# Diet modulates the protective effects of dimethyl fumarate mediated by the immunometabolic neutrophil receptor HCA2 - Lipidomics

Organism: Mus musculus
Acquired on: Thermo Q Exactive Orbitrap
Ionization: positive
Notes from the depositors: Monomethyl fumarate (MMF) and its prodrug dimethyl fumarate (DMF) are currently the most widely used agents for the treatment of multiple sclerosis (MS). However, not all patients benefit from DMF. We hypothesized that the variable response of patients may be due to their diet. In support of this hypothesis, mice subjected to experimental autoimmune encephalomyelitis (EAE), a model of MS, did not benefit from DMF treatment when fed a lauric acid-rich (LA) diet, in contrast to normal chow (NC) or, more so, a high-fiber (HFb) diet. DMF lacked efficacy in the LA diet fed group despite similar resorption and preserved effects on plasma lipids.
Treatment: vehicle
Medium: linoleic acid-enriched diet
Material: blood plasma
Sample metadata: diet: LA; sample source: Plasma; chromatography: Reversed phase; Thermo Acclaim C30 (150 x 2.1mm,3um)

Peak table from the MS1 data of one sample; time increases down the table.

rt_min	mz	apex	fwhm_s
22.49	1016.964	3.5e6	10
22.49	899.845	2.9e6	10
22.49	649.653	1.1e6	16
22.49	1021.920	8.2e5	12
22.49	579.538	4.2e5	13
22.49	1068.995	2.4e5	12
22.52	990.949	4.9e6	11
22.52	1042.980	7.2e5	12
22.52	972.881	3.1e5	18
22.52	1047.934	2.1e5	12
22.52	951.819	2.0e5	19
22.52	651.611	2.0e5	9
22.55	995.904	1.4e6	11
22.58	965.936	9.1e5	13
22.58	925.806	4.1e5	11
22.58	970.895	2.5e5	11
22.58	934.923	2.1e5	11
22.64	1331.259	2.6e6	8
22.64	1030.981	7.2e5	10
22.64	1336.212	6.1e5	10
22.64	1035.936	2.2e5	12
22.67	1004.965	8.7e5	10
22.67	1009.920	2.4e5	11
22.69	974.954	5.6e5	12
22.69	316.188	4.8e5	871
22.69	979.909	3.0e5	12
22.69	979.953	2.7e5	15
22.75	948.938	1.3e6	11
22.75	953.893	9.9e5	9
22.75	675.669	5.3e5	11
22.75	651.611	2.3e5	9
22.77	1044.996	2.4e6	10
22.77	1071.012	8.5e5	12
22.77	1097.027	3.6e5	12
22.77	948.882	3.2e5	19
22.80	649.653	1.1e6	10
22.80	922.922	1.0e6	8
22.80	927.877	9.1e5	8
22.80	1049.951	7.7e5	10
22.80	1075.967	2.8e5	12
22.80	677.686	2.0e5	8
22.83	1018.981	2.2e6	11
22.83	1023.936	7.3e5	11
22.85	927.820	5.3e5	10
22.85	922.866	3.2e5	8
22.88	993.967	3.2e5	11
22.91	953.837	3.0e5	18
22.91	1085.028	2.9e5	11
22.93	1059.012	5.6e5	10
22.93	1399.322	3.7e5	8
22.96	1032.997	3.7e5	13
23.04	1103.999	4.7e5	12
23.07	1099.044	1.3e6	12
23.07	981.924	2.7e5	10
23.09	1073.028	2.0e6	10
23.09	1077.983	7.5e5	10
23.09	1125.059	3.8e5	10
23.09	976.969	3.4e5	9
23.11	677.686	2.4e5	11
23.14	1047.012	1.0e6	10
23.14	1051.967	3.3e5	10
23.14	950.953	3.1e5	9
23.14	955.908	2.7e5	9
23.19	1020.996	4.0e5	12
23.21	1113.059	3.4e5	11
23.24	1087.043	4.2e5	11
23.24	955.852	2.9e5	9
23.29	697.590	3.3e5	6
23.37	1127.073	1.3e6	12
23.37	1132.028	5.1e5	12
23.42	1101.057	1.5e6	11
23.42	1106.012	5.8e5	11
23.44	369.352	6.3e6	7
23.44	876.804	3.1e6	7
23.44	690.621	2.7e6	7
23.44	874.789	1.6e6	7
23.44	666.621	1.5e6	7
23.44	848.773	1.4e6	7
23.44	695.576	1.2e6	7
23.44	850.787	8.5e5	7
23.44	900.805	6.9e5	7
23.44	671.576	6.5e5	7
23.44	740.679	5.9e5	6
23.44	872.774	5.4e5	6
23.44	904.832	5.0e5	7
23.44	879.744	4.5e5	9
23.44	766.694	4.4e5	7
23.44	898.790	4.4e5	7
23.44	853.730	4.2e5	32
23.44	829.801	4.1e5	7
23.44	712.647	3.8e5	7
23.44	768.709	3.7e5	7
23.44	714.621	3.6e5	7
23.44	758.572	3.5e5	9
23.44	684.616	3.2e5	7
23.44	846.758	3.1e5	7
23.44	795.729	2.7e5	7
23.44	855.744	2.6e5	64
23.44	656.585	2.5e5	7
23.44	905.761	2.3e5	9
23.44	821.745	2.2e5	7
23.44	926.821	2.2e5	7
23.44	787.607	2.1e5	7
23.49	1075.042	3.9e5	12
23.72	1155.106	4.0e5	12
23.77	1129.090	5.6e5	10
23.77	1134.045	2.2e5	11
24.86	1433.357	2.4e5	10
25.35	1501.422	6.2e5	12
25.35	1506.375	2.9e5	12
25.89	1529.453	3.6e5	11
25.91	1569.484	3.0e5	11
26.36	369.352	9.7e5	6
26.36	690.620	5.1e5	6
26.36	848.772	3.2e5	6
26.36	874.788	3.0e5	6
26.36	666.620	2.5e5	6
28.74	786.602	3.3e5	5
28.74	760.586	2.7e5	5
28.74	758.571	2.3e5	5
28.74	810.602	2.2e5	5
31.99	695.574	2.0e5	5
35.94	524.522	4.7e5	449
36.17	465.467	2.1e5	412
36.41	608.616	3.1e5	381
36.48	552.553	5.4e5	419
36.48	580.585	3.8e5	417
36.48	520.527	3.0e5	388
36.48	636.647	2.7e5	412
36.50	464.465	6.0e5	434
36.50	492.496	5.4e5	412
36.71	786.599	4.3e5	8
36.71	760.583	3.5e5	8
36.71	758.568	3.3e5	8
36.71	369.350	2.5e5	11
36.71	876.799	2.4e5	5
36.71	509.920	2.4e5	15
36.71	788.613	2.1e5	8
36.71	510.506	2.1e5	32
36.75	920.840	9.8e5	9
36.75	702.862	9.4e5	9
36.75	566.887	9.0e5	9
36.75	634.875	8.9e5	9
36.75	988.827	8.5e5	9
36.75	852.852	8.5e5	9
36.75	716.878	8.4e5	10
36.75	256.299	8.3e5	10
36.75	1056.815	8.1e5	9
36.75	648.890	7.8e5	10
36.75	430.913	7.7e5	9
36.75	498.900	7.5e5	9
36.75	444.928	7.1e5	9
36.75	770.849	7.1e5	9
36.75	784.865	7.0e5	10
36.75	580.903	6.9e5	10
36.75	906.824	6.4e5	9
36.75	512.915	6.4e5	9
36.75	838.836	6.4e5	9
36.75	974.811	6.2e5	9
36.75	1124.802	5.6e5	9
36.75	1042.799	5.1e5	9
36.75	1192.789	4.5e5	9
36.75	1110.786	4.5e5	9
36.75	1002.844	4.4e5	9
36.75	934.856	4.4e5	9
36.75	866.869	4.3e5	10
36.75	1260.777	3.9e5	9
36.75	1070.832	3.6e5	9
36.75	730.893	3.3e5	10
36.75	1328.764	3.1e5	9
36.75	1178.774	3.0e5	9
36.75	662.906	3.0e5	10
36.75	798.881	2.9e5	10
36.75	1138.819	2.7e5	9
36.75	594.919	2.5e5	10
36.75	1206.807	2.5e5	9
36.75	458.944	2.4e5	10
36.75	509.883	2.3e5	10
36.75	1246.760	2.1e5	9
36.75	526.931	2.0e5	10
36.75	1274.794	2.0e5	9
36.80	331.045	3.4e5	7
